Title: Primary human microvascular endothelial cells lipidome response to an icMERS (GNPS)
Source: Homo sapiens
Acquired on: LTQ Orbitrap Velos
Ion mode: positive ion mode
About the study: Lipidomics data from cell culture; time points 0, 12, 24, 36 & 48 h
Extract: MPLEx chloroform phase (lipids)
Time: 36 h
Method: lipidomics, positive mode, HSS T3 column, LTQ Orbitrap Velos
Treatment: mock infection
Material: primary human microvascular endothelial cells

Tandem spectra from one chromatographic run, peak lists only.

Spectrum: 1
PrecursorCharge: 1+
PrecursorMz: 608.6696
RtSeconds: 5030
mzs: [296.3109, 297.3255, 352.4041, 353.4164, 590.7078, 591.7039]
intensities: [21, 4, 26, 7, 100, 48]

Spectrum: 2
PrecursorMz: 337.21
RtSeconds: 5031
mzs: [119.1271, 157.1449, 191.2416, 217.2193, 235.2565, 239.0427, 241.1698, 259.2559, 280.2731, 281.1740, 291.2344, 319.3131, 319.9529, 320.7327]
intensities: [16, 12, 8, 15, 21, 19, 7, 8, 8, 13, 16, 100, 8, 11]

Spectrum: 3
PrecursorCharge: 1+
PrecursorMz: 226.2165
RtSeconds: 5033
mzs: [142.1722, 152.1784, 154.1521, 164.2061, 166.1154, 167.1539, 168.1547, 170.1816, 180.0990, 183.9812, 185.0959, 186.0131, 208.1903, 209.2072]
intensities: [5, 19, 13, 45, 58, 28, 33, 5, 89, 6, 18, 12, 100, 61]

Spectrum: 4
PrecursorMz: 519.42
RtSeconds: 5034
mzs: [109.1233, 281.1724, 360.8936, 379.3825, 403.2527, 413.2941, 429.4109, 461.3130, 474.3881, 477.9064, 483.3030, 501.4438, 502.5344, 503.3719]
intensities: [24, 26, 19, 28, 24, 25, 18, 26, 22, 18, 21, 100, 48, 29]

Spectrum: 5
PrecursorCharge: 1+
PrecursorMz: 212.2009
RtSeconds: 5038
mzs: [112.1465, 114.0976, 118.0074, 123.1225, 128.1613, 136.0417, 138.0908, 141.1667, 166.0775, 167.0962, 170.1186, 171.0725, 179.2174, 184.1914]
intensities: [4, 3, 3, 11, 11, 25, 7, 100, 34, 13, 14, 13, 10, 7]

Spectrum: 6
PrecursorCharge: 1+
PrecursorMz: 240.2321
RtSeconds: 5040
mzs: [123.0263, 154.1660, 155.1617, 164.1972, 178.9531, 180.1175, 181.0990, 182.1013, 183.1964, 193.1692, 200.0167, 207.1777, 222.1424, 223.2427]
intensities: [16, 12, 19, 17, 33, 74, 63, 100, 22, 13, 12, 10, 47, 67]

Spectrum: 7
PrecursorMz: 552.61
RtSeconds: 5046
mzs: [270.3100, 296.3614, 300.2542, 352.3730, 496.3175, 534.6736, 535.6825]
intensities: [4, 65, 5, 8, 5, 100, 61]

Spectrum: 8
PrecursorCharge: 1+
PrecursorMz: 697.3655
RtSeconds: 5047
mzs: [137.1210, 311.3236, 340.1036, 433.4632, 441.7148, 478.3404, 523.5284, 580.8267, 599.8014, 613.9660, 638.2830, 678.4126, 679.3472, 680.3312]
intensities: [4, 23, 13, 5, 6, 8, 4, 19, 6, 5, 9, 7, 14, 100]

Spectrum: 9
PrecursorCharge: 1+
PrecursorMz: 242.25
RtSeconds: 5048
mzs: [101.1223, 130.1356, 136.0520, 143.1724, 171.2184, 179.1063, 181.9742, 183.0288, 184.2047, 196.2464, 200.0233, 215.2539, 224.2180, 225.1155]
intensities: [48, 7, 4, 59, 3, 3, 58, 28, 100, 21, 8, 4, 22, 17]

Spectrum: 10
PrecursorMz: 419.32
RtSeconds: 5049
mzs: [149.0234, 359.8338, 360.8393]
intensities: [14, 3, 100]

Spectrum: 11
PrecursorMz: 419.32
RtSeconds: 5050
mzs: [113.1311, 127.0986, 141.1752, 148.9988, 261.1186, 275.1885, 279.2592, 289.1647, 293.3183, 307.1953, 360.8439, 384.3743, 401.2211, 402.1441]
intensities: [16, 73, 24, 18, 35, 100, 6, 30, 27, 10, 14, 10, 19, 12]

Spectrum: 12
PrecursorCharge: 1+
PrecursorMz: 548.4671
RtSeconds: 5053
mzs: [284.2794, 305.2408, 310.2271, 380.4088, 390.3111, 408.9591, 433.3839, 488.3186, 489.2731, 490.4511, 491.4710, 513.5861, 530.5844, 531.4595]
intensities: [13, 18, 30, 18, 12, 28, 11, 29, 30, 36, 12, 20, 100, 98]

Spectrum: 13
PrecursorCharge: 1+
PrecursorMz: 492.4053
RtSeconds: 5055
mzs: [248.2151, 253.1237, 325.3100, 357.2761, 377.4307, 380.2657, 408.2063, 432.5164, 436.3250, 447.4281, 474.3484, 475.3270, 476.0332, 483.6918]
intensities: [15, 15, 31, 15, 13, 21, 16, 21, 39, 100, 76, 48, 19, 25]

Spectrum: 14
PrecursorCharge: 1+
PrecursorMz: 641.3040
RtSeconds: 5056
mzs: [151.1923, 267.3105, 339.9520, 423.2700, 436.8297, 474.1238, 508.5913, 524.6959, 556.4382, 581.1957, 583.4735, 614.7507, 622.8707, 624.1810]
intensities: [4, 51, 30, 4, 4, 4, 5, 8, 4, 8, 6, 5, 24, 100]

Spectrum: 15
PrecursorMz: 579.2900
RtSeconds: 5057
mzs: [296.2473, 301.1074, 562.7094]
intensities: [3, 100, 25]

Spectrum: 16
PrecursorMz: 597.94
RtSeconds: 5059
mzs: [175.0875, 179.1175, 259.1751, 466.5005, 469.2755, 504.4554, 512.9709, 537.7003, 538.5650, 539.3912, 540.4958, 579.7095, 580.3934, 581.4535]
intensities: [28, 19, 27, 28, 22, 28, 31, 44, 37, 32, 36, 52, 61, 100]

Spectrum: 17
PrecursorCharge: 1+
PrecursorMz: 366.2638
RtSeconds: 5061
mzs: [184.1918, 266.1248, 279.0606, 306.2498, 308.1942, 309.0986, 311.6759, 322.3089, 325.1671, 330.3513, 331.3265, 348.3117, 349.3355, 350.1853]
intensities: [14, 19, 13, 29, 44, 86, 15, 25, 17, 23, 37, 100, 70, 14]

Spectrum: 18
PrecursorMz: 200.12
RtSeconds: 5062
mzs: [56.9996, 98.0971, 103.0769, 121.1202, 131.0938, 136.1771, 140.0446, 141.0120, 157.9837, 159.0340, 160.0718, 182.2056, 183.1515]
intensities: [10, 17, 36, 42, 8, 8, 83, 5, 24, 44, 9, 100, 33]

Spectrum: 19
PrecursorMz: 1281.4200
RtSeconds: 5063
mzs: [362.8917, 564.9264, 776.4333, 889.2277, 913.9761, 1024.8625, 1028.8130, 1070.2914, 1070.9186, 1112.9808, 1156.2483, 1219.1478, 1221.0546, 1263.5054]
intensities: [15, 17, 16, 23, 20, 22, 22, 38, 13, 16, 35, 14, 22, 100]

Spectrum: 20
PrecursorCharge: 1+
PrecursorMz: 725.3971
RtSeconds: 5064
mzs: [333.3638, 339.9411, 351.3824, 361.3553, 362.4260, 364.3206, 365.2898, 608.8497, 627.6255, 663.4315, 666.6081, 706.9929, 707.8660, 708.5827]
intensities: [17, 18, 100, 13, 16, 25, 20, 66, 17, 14, 75, 28, 49, 38]

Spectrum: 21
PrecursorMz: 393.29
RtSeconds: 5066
mzs: [149.0073, 150.0504, 151.0745, 154.9869, 167.0832, 168.1472, 169.0189, 279.2180, 280.1639, 281.1434, 335.2587, 351.2210, 375.4038, 376.3126]
intensities: [34, 24, 28, 5, 7, 4, 8, 9, 22, 38, 5, 4, 20, 100]

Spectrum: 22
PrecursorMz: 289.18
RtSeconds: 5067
mzs: [89.1087, 106.1065, 107.1267, 147.1406, 175.2153, 179.1642, 228.1414, 229.0938, 230.1425, 231.1656, 247.1862, 248.2505, 271.2351, 272.1573]
intensities: [20, 60, 52, 18, 16, 14, 15, 100, 25, 26, 14, 18, 72, 14]

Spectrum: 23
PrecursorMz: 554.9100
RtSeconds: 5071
mzs: [270.3214, 284.7275, 296.3716, 298.3708, 354.4024, 358.4189, 469.4149, 470.3391, 495.1039, 497.4836, 536.6408, 537.9352, 538.8491]
intensities: [3, 2, 2, 6, 5, 2, 2, 4, 3, 3, 32, 100, 3]

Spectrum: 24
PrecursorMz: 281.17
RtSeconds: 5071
mzs: [118.9419, 140.1479, 149.0233, 150.0270, 151.0283, 264.2388]
intensities: [10, 10, 53, 100, 92, 13]

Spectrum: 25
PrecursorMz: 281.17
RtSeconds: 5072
mzs: [149.0543, 150.1025, 151.0992, 205.1170, 206.1408, 207.0705, 221.2401, 225.1445, 235.2272, 263.3225, 264.3298]
intensities: [10, 14, 16, 19, 47, 100, 4, 2, 3, 17, 8]

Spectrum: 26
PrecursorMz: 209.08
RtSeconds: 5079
mzs: [139.1841, 149.0244, 167.0694, 168.0090, 182.2250, 190.9878]
intensities: [5, 100, 62, 2, 6, 75]

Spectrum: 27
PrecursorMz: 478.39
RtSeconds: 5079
mzs: [102.1276, 103.1310, 167.9939, 263.9025, 304.9042, 322.9150, 360.8398, 418.8574, 419.8531]
intensities: [14, 3, 5, 3, 18, 24, 28, 5, 100]

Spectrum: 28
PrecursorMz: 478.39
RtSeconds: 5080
mzs: [168.0429, 296.2477, 341.1670, 343.1689, 415.2303, 418.1052, 419.9711, 433.4534, 436.9503, 443.5024, 446.2663, 456.3506, 460.4416, 461.2983]
intensities: [18, 16, 31, 23, 31, 16, 24, 17, 16, 14, 16, 18, 100, 78]

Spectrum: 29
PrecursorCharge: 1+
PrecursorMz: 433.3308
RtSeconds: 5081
mzs: [99.1286, 127.1469, 141.1094, 149.0098, 167.0768, 275.1059, 287.0022, 289.0962, 293.1786, 307.2041, 320.9810, 391.3186, 415.3617, 416.2078]
intensities: [22, 63, 74, 27, 5, 95, 3, 100, 36, 28, 5, 3, 8, 8]

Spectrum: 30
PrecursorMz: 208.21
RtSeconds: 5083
mzs: [115.9715, 208.2063]
intensities: [1, 100]

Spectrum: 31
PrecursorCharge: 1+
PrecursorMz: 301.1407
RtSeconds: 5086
mzs: [178.9569, 189.0223, 211.2329, 214.1421, 227.2356, 240.2841, 245.2253, 255.3064, 259.0808, 260.0219, 265.0226, 283.3030, 284.3533]
intensities: [7, 10, 18, 5, 100, 81, 67, 24, 51, 7, 20, 21, 41]

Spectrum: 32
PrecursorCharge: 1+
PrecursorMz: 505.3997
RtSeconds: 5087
mzs: [207.2462, 219.1003, 374.3799, 376.1439, 412.7909, 420.0166, 428.3311, 445.4746, 450.1742, 455.8051, 487.3267, 488.4128, 497.0464, 502.7170]
intensities: [35, 18, 21, 18, 36, 25, 18, 52, 21, 39, 100, 69, 75, 22]

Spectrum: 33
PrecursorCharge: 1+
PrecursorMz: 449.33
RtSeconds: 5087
mzs: [99.1307, 100.1218, 141.1450, 142.1028, 149.0612, 289.3070, 290.2038, 291.1433, 308.3271, 309.2786, 389.2892, 405.4966, 431.6813, 433.2672]
intensities: [23, 10, 72, 71, 8, 33, 93, 100, 31, 31, 6, 3, 9, 4]

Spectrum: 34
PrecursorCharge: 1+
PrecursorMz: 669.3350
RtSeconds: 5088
mzs: [235.2476, 277.1597, 295.2414, 311.3816, 340.0012, 369.4433, 436.1331, 522.4786, 550.8932, 552.7114, 609.8160, 611.4808, 650.8897, 652.1351]
intensities: [5, 16, 86, 14, 32, 5, 8, 6, 8, 33, 5, 5, 15, 100]

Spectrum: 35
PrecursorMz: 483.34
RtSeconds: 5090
mzs: [227.1454, 239.0327, 284.2896, 301.7970, 329.2262, 343.2691, 351.3260, 399.3321, 423.3299, 425.2817, 426.4302, 465.3522, 466.2377, 474.7815]
intensities: [42, 25, 25, 37, 70, 22, 19, 32, 55, 48, 19, 56, 100, 28]

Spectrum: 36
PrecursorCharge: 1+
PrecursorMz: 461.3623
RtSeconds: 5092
mzs: [83.1088, 85.1005, 99.0712, 113.1439, 141.1236, 149.0597, 155.1298, 287.2681, 289.0795, 289.6968, 303.1072, 307.1181, 321.1647, 443.3753]
intensities: [11, 48, 48, 9, 97, 13, 65, 4, 100, 4, 100, 53, 39, 4]

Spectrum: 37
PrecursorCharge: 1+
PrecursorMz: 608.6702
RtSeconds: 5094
mzs: [296.3246, 352.4146, 590.7037, 591.7220]
intensities: [23, 28, 100, 51]

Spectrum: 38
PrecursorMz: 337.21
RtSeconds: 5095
mzs: [95.1011, 137.1218, 153.1876, 183.1674, 184.1138, 217.2442, 238.2586, 258.3165, 277.2608, 295.1923, 303.1711, 307.3398, 319.2631, 320.0881]
intensities: [8, 9, 12, 9, 12, 18, 13, 9, 9, 50, 11, 33, 100, 43]

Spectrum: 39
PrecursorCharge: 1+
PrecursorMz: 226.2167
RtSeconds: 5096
mzs: [58.0607, 111.0492, 138.0486, 152.0663, 156.1393, 162.1763, 166.1715, 168.2081, 181.2139, 184.0208, 185.0620, 186.1916, 198.2523, 208.1998]
intensities: [17, 9, 21, 23, 11, 8, 67, 13, 8, 10, 9, 7, 8, 100]

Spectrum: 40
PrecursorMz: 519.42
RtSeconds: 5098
mzs: [179.1240, 262.2914, 295.3313, 311.2994, 323.2929, 347.1935, 383.2359, 408.1855, 459.3339, 480.7785, 491.4041, 501.3958, 502.2118, 502.9301]
intensities: [16, 18, 11, 16, 10, 22, 25, 18, 32, 11, 12, 100, 35, 18]

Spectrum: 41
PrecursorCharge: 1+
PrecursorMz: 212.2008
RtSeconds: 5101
mzs: [58.9353, 108.0961, 124.1296, 141.1709, 152.0699, 170.0723, 171.0821, 172.0179, 178.9517, 180.1802, 194.2209]
intensities: [8, 4, 8, 100, 37, 12, 8, 6, 3, 9, 68]

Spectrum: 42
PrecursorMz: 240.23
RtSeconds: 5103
mzs: [72.0222, 123.0966, 143.1438, 159.0016, 164.1501, 166.1326, 168.2037, 179.0455, 180.1466, 181.0678, 182.0764, 193.9891, 222.2033, 223.2150]
intensities: [16, 9, 7, 9, 31, 9, 15, 7, 74, 64, 94, 40, 100, 32]

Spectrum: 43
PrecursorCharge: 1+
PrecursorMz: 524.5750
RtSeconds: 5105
mzs: [268.2630, 296.3329, 297.3271, 465.1003, 466.4013, 482.2112, 506.5752, 507.5811]
intensities: [36, 50, 9, 6, 7, 8, 100, 64]

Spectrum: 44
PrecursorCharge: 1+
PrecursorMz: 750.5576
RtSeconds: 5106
mzs: [359.4078, 361.3204, 364.3520, 385.3640, 387.2249, 390.3193, 471.2047, 479.4395, 626.5249, 690.5844, 715.7201, 732.7000, 733.7042, 741.6098]
intensities: [14, 47, 79, 14, 36, 100, 15, 13, 28, 36, 31, 60, 49, 15]

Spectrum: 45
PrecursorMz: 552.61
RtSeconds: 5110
mzs: [270.2706, 296.3088, 300.3578, 352.3298, 496.3531, 534.7061, 535.7923]
intensities: [6, 80, 6, 9, 9, 100, 57]

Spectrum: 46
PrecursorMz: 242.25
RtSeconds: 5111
mzs: [86.1086, 130.1145, 156.1059, 169.1078, 182.0916, 183.1194, 184.2238, 196.2292, 198.1481, 198.9960, 200.1201, 209.0663, 224.2215, 225.1442]
intensities: [5, 8, 3, 5, 86, 14, 100, 29, 3, 3, 10, 3, 19, 13]

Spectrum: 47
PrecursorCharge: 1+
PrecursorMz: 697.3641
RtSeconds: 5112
mzs: [305.3166, 311.3307, 312.3216, 323.3932, 340.0310, 552.6968, 561.6653, 568.7783, 580.7721, 599.5573, 639.6421, 678.9008, 679.7109, 680.4630]
intensities: [19, 18, 11, 100, 24, 12, 11, 6, 29, 7, 9, 15, 14, 73]

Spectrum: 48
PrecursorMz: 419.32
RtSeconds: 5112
mzs: [149.0236, 263.9018, 359.8286, 360.8392]
intensities: [15, 2, 4, 100]

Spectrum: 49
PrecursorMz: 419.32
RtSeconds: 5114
mzs: [127.0796, 141.1300, 149.0428, 261.2094, 275.1287, 279.2103, 289.1719, 293.2057, 307.0115, 345.3892, 359.2097, 360.6653, 401.4603, 402.2686]
intensities: [82, 22, 21, 33, 100, 9, 30, 27, 10, 6, 8, 21, 27, 15]

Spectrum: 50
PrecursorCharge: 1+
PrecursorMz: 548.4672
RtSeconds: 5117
mzs: [252.0316, 270.3274, 296.1349, 306.1464, 313.0720, 417.1349, 436.4362, 475.1529, 489.5329, 490.4511, 502.5417, 518.3989, 530.5364, 531.4089]
intensities: [21, 15, 12, 15, 13, 14, 11, 15, 12, 19, 22, 16, 100, 91]

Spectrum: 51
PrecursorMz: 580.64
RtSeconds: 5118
mzs: [296.3376, 301.1756, 302.1785, 324.3608, 325.3594, 352.4203, 525.2692, 562.6730, 563.6676]
intensities: [18, 13, 16, 23, 6, 12, 4, 100, 69]

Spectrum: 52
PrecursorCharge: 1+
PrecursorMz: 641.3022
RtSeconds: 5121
mzs: [267.2928, 339.9579, 363.4299, 483.3827, 524.6601, 537.3524, 556.2941, 581.4785, 583.4302, 605.6281, 606.4260, 622.7087, 624.1176, 633.0776]
intensities: [37, 13, 3, 4, 12, 3, 2, 6, 4, 4, 3, 10, 100, 5]

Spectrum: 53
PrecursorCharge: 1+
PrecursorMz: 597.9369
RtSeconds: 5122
mzs: [250.1095, 265.2567, 415.6927, 435.2403, 436.5194, 469.1872, 471.1077, 513.4247, 537.8194, 539.3735, 570.4389, 579.1525, 580.2167, 581.1597]
intensities: [31, 38, 24, 22, 24, 28, 33, 36, 100, 55, 22, 57, 95, 79]

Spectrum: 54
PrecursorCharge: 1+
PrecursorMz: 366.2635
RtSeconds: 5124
mzs: [106.0980, 197.0447, 211.1701, 251.2991, 279.1628, 306.2744, 306.9868, 308.9119, 322.3824, 324.9944, 331.3037, 340.3763, 348.2417, 349.3062]
intensities: [9, 10, 9, 11, 6, 19, 7, 47, 25, 9, 21, 7, 60, 100]

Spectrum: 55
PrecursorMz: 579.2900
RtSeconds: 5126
mzs: [296.2563, 301.1873, 560.8379, 562.6814]
intensities: [2, 100, 2, 19]

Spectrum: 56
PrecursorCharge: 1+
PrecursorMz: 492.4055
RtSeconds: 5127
mzs: [224.0153, 225.1656, 270.1849, 289.3225, 315.1715, 357.2050, 389.6987, 434.3799, 447.4341, 456.3148, 457.4275, 474.5339, 475.2280, 484.2494]
intensities: [18, 25, 32, 17, 13, 20, 13, 31, 100, 27, 15, 75, 26, 43]

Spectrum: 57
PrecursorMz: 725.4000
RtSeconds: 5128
mzs: [333.3130, 351.4070, 361.2742, 362.2109, 364.3069, 365.2499, 608.7922, 627.4585, 665.3773, 666.4729, 706.4373, 707.6505, 708.4561, 717.6555]
intensities: [33, 97, 27, 13, 47, 38, 64, 26, 13, 100, 16, 42, 65, 20]

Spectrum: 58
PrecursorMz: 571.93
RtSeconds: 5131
mzs: [274.0159, 312.3311, 327.1992, 371.2211, 411.3841, 431.1652, 432.1172, 450.3273, 512.2514, 514.4341, 553.4919, 554.3754, 555.4706, 563.1927]
intensities: [25, 20, 16, 36, 29, 91, 58, 21, 18, 47, 18, 88, 100, 94]

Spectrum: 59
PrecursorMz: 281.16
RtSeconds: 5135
mzs: [126.8497, 149.0234, 150.0269, 151.0285, 163.8167, 170.1001, 185.1585, 241.9867, 264.2393]
intensities: [10, 64, 100, 90, 11, 12, 12, 11, 18]

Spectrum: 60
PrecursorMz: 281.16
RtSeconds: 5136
mzs: [149.1311, 150.0559, 151.1133, 205.0558, 206.0992, 207.0883, 222.1749, 245.2482, 246.2893, 263.2695, 264.1360]
intensities: [8, 13, 14, 27, 46, 100, 2, 3, 2, 9, 6]

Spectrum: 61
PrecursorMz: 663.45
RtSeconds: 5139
mzs: [439.1998, 495.2659, 551.3289, 607.3912, 663.4539]
intensities: [4, 67, 100, 54, 11]

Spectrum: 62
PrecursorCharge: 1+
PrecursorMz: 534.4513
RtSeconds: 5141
mzs: [137.0748, 175.9814, 288.9101, 296.3314, 300.9097, 309.6626, 356.8536, 415.8618, 425.8760, 438.7471, 474.8729, 475.8760, 492.8864, 505.7412]
intensities: [9, 9, 19, 19, 12, 8, 10, 41, 9, 10, 100, 15, 13, 9]

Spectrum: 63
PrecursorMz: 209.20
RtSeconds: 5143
mzs: [139.1014, 149.0299, 167.0394, 182.1950, 191.0364]
intensities: [6, 100, 53, 10, 79]

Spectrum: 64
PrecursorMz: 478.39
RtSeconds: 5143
mzs: [102.1275, 103.1306, 167.9938, 263.9003, 304.9040, 322.9149, 360.8387, 418.8581, 419.8527]
intensities: [11, 3, 7, 5, 18, 24, 27, 5, 100]

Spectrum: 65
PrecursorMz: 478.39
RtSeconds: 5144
mzs: [167.9256, 321.0628, 361.0852, 415.2746, 418.2563, 419.2094, 421.1547, 433.1944, 437.1208, 446.4673, 447.5424, 460.2502, 461.3097, 462.2324]
intensities: [8, 16, 8, 8, 15, 23, 11, 14, 10, 8, 12, 100, 61, 11]

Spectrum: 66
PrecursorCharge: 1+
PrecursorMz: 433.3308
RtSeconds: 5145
mzs: [85.0967, 99.0729, 127.0795, 141.0889, 148.9611, 275.0748, 289.2094, 293.0901, 307.1501, 320.9136, 323.1916, 374.7369, 415.3828, 416.3333]
intensities: [43, 17, 76, 76, 26, 100, 74, 32, 32, 3, 3, 4, 8, 6]

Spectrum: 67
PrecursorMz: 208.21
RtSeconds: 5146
mzs: [100.1125, 208.2062]
intensities: [1, 100]

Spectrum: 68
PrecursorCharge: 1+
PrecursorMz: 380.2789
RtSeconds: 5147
mzs: [107.9690, 166.1824, 180.1318, 194.9813, 243.9659, 275.2968, 288.1530, 296.3499, 302.2159, 319.3724, 320.1945, 345.2942, 362.2182, 363.2820]
intensities: [20, 17, 10, 11, 7, 11, 9, 10, 10, 10, 8, 8, 100, 53]

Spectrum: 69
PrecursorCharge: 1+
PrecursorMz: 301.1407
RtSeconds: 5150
mzs: [97.1181, 101.0963, 151.0944, 171.0021, 189.1791, 222.2694, 229.2733, 241.1302, 245.0791, 259.1292, 284.1863]
intensities: [13, 5, 18, 13, 32, 21, 18, 59, 100, 9, 46]

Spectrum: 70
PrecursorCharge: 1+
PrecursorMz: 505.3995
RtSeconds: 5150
mzs: [130.9371, 174.1514, 269.0194, 360.7225, 431.4427, 445.0683, 446.5066, 447.4087, 463.5064, 469.9687, 478.3765, 487.4437, 488.2717, 496.9185]
intensities: [12, 12, 14, 21, 12, 15, 26, 21, 11, 27, 11, 100, 52, 58]

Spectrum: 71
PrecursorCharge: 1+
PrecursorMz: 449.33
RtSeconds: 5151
mzs: [100.1384, 143.1706, 149.1476, 288.1479, 289.2202, 290.1568, 291.1779, 307.2690, 308.2775, 309.3250, 375.2743, 391.3613, 393.2922, 432.7535]
intensities: [13, 15, 7, 8, 45, 78, 100, 7, 32, 23, 5, 11, 4, 5]

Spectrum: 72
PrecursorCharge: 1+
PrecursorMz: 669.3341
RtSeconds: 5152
mzs: [283.3061, 295.2349, 296.1319, 311.3666, 340.1375, 370.0398, 436.1247, 550.9102, 552.6923, 609.6399, 611.3280, 634.6227, 651.3615, 652.2921]
intensities: [18, 88, 7, 27, 35, 11, 13, 18, 38, 7, 6, 9, 48, 100]

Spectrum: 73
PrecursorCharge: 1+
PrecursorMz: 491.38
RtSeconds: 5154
mzs: [270.3053, 340.3520, 378.9366, 390.3797, 392.3243, 431.1996, 432.0726, 433.2738, 435.2786, 445.1572, 455.8338, 473.4998, 474.4112, 483.0125]
intensities: [15, 15, 12, 12, 17, 18, 13, 31, 30, 12, 11, 100, 15, 38]

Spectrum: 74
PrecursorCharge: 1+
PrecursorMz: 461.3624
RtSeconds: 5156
mzs: [99.1046, 141.1450, 149.0464, 155.1194, 167.1069, 287.2744, 289.1375, 301.9714, 303.0997, 307.1786, 321.1848, 403.2360, 443.2739]
intensities: [44, 81, 12, 67, 3, 2, 100, 3, 76, 42, 34, 2, 5]

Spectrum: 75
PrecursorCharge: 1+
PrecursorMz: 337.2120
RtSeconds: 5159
mzs: [193.1814, 203.2128, 239.1028, 249.1484, 253.1833, 263.3248, 267.2214, 276.2111, 277.1846, 281.1819, 291.1746, 295.0904, 319.2796, 320.2787]
intensities: [12, 9, 17, 9, 23, 14, 13, 10, 8, 10, 12, 20, 100, 20]

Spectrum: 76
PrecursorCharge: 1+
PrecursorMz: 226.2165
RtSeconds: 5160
mzs: [139.9761, 141.1570, 151.1882, 155.1924, 164.1994, 166.1207, 168.0870, 169.2022, 181.1600, 184.9470, 185.8628, 194.2443, 208.1767, 209.2506]
intensities: [22, 17, 12, 11, 33, 38, 19, 54, 11, 34, 15, 10, 67, 100]

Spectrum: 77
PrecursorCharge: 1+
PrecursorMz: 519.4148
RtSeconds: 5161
mzs: [281.2054, 290.1171, 313.1971, 355.8085, 361.4421, 377.2079, 393.7790, 423.3617, 425.3091, 445.2849, 461.1201, 501.4555, 502.4380, 510.2055]
intensities: [26, 11, 13, 13, 16, 11, 20, 26, 23, 11, 14, 100, 33, 28]

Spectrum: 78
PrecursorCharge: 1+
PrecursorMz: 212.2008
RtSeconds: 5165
mzs: [58.0873, 112.1430, 118.0511, 124.1084, 136.0770, 138.0961, 140.1453, 152.1885, 153.1467, 155.1859, 164.0034, 177.1228, 194.2215, 195.1740]
intensities: [37, 7, 15, 11, 10, 16, 7, 100, 43, 20, 8, 10, 69, 86]

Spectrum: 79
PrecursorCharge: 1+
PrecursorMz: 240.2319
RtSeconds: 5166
mzs: [87.0071, 101.0609, 140.1130, 164.0416, 180.1190, 182.0717, 183.1075, 183.8326, 187.1854, 212.0538, 214.0670, 222.1672, 223.2242, 224.2317]
intensities: [7, 10, 9, 37, 65, 100, 25, 4, 10, 9, 6, 66, 83, 9]

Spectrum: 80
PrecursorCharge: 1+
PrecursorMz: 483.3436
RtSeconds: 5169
mzs: [227.2350, 260.1067, 283.2502, 329.3388, 333.2206, 343.2182, 365.0368, 398.3665, 423.4925, 424.4389, 440.1934, 466.5156, 467.4660, 475.2430]
intensities: [26, 17, 15, 54, 15, 22, 20, 17, 16, 29, 20, 100, 66, 44]

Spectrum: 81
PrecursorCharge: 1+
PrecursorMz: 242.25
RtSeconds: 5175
mzs: [130.1634, 161.0364, 168.7937, 181.1794, 182.0551, 183.2231, 184.2213, 185.1684, 196.2032, 196.8250, 207.2132, 214.1320, 224.1405, 225.1322]
intensities: [3, 4, 13, 9, 63, 21, 100, 4, 23, 2, 2, 4, 23, 5]

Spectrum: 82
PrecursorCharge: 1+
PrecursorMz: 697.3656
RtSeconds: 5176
mzs: [311.2851, 323.3224, 340.0692, 552.7217, 573.7004, 580.7712, 599.4865, 600.4779, 612.3705, 637.5353, 662.5557, 678.6819, 679.7523, 680.4949]
intensities: [37, 100, 18, 12, 7, 17, 9, 7, 11, 9, 7, 15, 66, 65]

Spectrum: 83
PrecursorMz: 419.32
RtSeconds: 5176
mzs: [149.0232, 335.8316, 360.8390]
intensities: [11, 3, 100]

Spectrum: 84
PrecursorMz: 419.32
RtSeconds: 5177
mzs: [71.1012, 127.1462, 149.0546, 261.1869, 275.1245, 279.2050, 289.1090, 293.2331, 307.2820, 345.2108, 360.9104, 362.2114, 378.3060, 401.8070]
intensities: [9, 73, 27, 26, 100, 10, 37, 36, 7, 5, 13, 6, 4, 12]

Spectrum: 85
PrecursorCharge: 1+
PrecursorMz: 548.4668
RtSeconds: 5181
mzs: [257.2526, 270.2953, 326.3607, 348.3251, 361.3689, 407.2900, 412.3231, 418.4010, 436.3986, 475.5617, 489.4018, 490.7028, 530.5953, 531.5585]
intensities: [9, 16, 16, 12, 17, 8, 8, 11, 10, 19, 21, 37, 100, 84]

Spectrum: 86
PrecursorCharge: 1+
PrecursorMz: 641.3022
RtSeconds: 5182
mzs: [249.3088, 267.2921, 283.2319, 340.0362, 483.9489, 485.4915, 525.4088, 582.5803, 583.3157, 599.4067, 615.1680, 622.7593, 623.5640, 624.2422]
intensities: [8, 74, 13, 42, 5, 5, 5, 7, 9, 11, 7, 15, 22, 100]

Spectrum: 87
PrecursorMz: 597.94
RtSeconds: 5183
mzs: [263.2744, 323.3491, 453.5020, 469.2353, 470.2661, 524.6772, 538.0361, 539.3453, 540.4333, 551.4551, 562.1516, 579.6475, 580.5236, 581.5627]
intensities: [13, 15, 14, 30, 15, 37, 73, 21, 51, 12, 26, 23, 62, 100]

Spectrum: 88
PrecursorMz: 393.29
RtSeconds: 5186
mzs: [149.1104, 150.0890, 151.0477, 155.1236, 167.0246, 168.0023, 262.3278, 279.1498, 280.3400, 281.1299, 333.2906, 350.2541, 375.4222, 376.2493]
intensities: [32, 26, 14, 4, 6, 4, 3, 5, 12, 33, 5, 5, 23, 100]

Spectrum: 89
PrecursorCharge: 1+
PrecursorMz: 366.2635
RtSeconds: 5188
mzs: [237.1776, 254.2331, 279.2811, 296.3224, 304.3016, 306.9939, 308.2110, 309.1405, 320.3072, 321.3187, 322.3097, 340.0938, 348.3231, 349.2924]
intensities: [14, 32, 22, 25, 13, 19, 15, 59, 16, 26, 40, 22, 94, 100]

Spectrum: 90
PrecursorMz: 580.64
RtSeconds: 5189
mzs: [296.3147, 301.1370, 302.1699, 312.3026, 324.3436, 325.3675, 353.3996, 525.1392, 562.6572, 563.6365]
intensities: [19, 18, 21, 9, 20, 9, 5, 5, 100, 59]

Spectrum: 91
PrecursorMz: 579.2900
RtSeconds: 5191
mzs: [301.1266, 562.6586]
intensities: [100, 21]
